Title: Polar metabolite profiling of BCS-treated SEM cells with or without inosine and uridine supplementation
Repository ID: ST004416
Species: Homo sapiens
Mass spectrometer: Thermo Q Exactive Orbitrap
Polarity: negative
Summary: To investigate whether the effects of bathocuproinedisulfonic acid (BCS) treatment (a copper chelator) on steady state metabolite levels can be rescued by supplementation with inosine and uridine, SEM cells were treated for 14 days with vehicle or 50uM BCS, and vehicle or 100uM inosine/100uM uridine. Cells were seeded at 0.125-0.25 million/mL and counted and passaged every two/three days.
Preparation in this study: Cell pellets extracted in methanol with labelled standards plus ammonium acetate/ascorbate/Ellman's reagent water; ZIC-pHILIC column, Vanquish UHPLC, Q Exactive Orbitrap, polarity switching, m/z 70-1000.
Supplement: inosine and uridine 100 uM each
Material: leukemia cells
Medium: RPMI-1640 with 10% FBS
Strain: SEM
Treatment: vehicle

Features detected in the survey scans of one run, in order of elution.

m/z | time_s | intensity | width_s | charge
97.030 | 729 | 5.7e4 | 17 | -
140.000 | 729 | 5.6e4 | 6 | -
216.015 | 730 | 9.7e5 | 29 | -
341.073 | 730 | 1.7e5 | 16 | -
201.041 | 730 | 7.3e4 | 11 | -
403.052 | 730 | 5.9e4 | 12 | -
139.024 | 730 | 5.9e4 | 31 | -
118.006 | 730 | 5.7e4 | 17 | -
96.960 | 731 | 1.3e6 | 8 | -
238.979 | 731 | 9.0e4 | 28 | -
166.052 | 731 | 3.2e4 | 11 | -
124.042 | 731 | 3.2e4 | 5 | -
469.083 | 731 | 3.0e4 | 23 | -
512.955 | 733 | 1.9e5 | 19 | -
394.992 | 733 | 6.5e4 | 35 | -
193.025 | 733 | 5.0e4 | 77 | -
124.018 | 733 | 4.8e4 | 22 | -
125.037 | 733 | 4.5e4 | 7 | -
261.061 | 733 | 4.2e4 | 108 | -
511.074 | 733 | 4.0e4 | 20 | -
427.054 | 734 | 6.1e5 | 32 | 1
385.062 | 734 | 1.3e5 | 50 | -
474.897 | 734 | 5.3e4 | 12 | -
199.025 | 734 | 3.6e4 | 14 | -
426.057 | 735 | 1.5e5 | 32 | -
158.995 | 735 | 1.0e5 | 13 | -
155.019 | 735 | 6.8e4 | 75 | -
259.977 | 735 | 6.2e4 | 30 | -
159.067 | 735 | 3.4e4 | 7 | -
554.967 | 735 | 3.2e4 | 13 | -
87.009 | 736 | 5.3e5 | 13 | -
405.067 | 736 | 4.5e4 | 71 | -
100.004 | 736 | 3.8e4 | 16 | -
183.001 | 736 | 3.4e4 | 20 | -
171.031 | 736 | 3.1e4 | 22 | -
178.958 | 736 | 2.7e4 | 11 | -
293.015 | 737 | 1.1e5 | 25 | -
134.995 | 737 | 6.9e4 | 18 | -
437.057 | 737 | 6.0e4 | 16 | -
138.966 | 737 | 4.6e4 | 17 | -
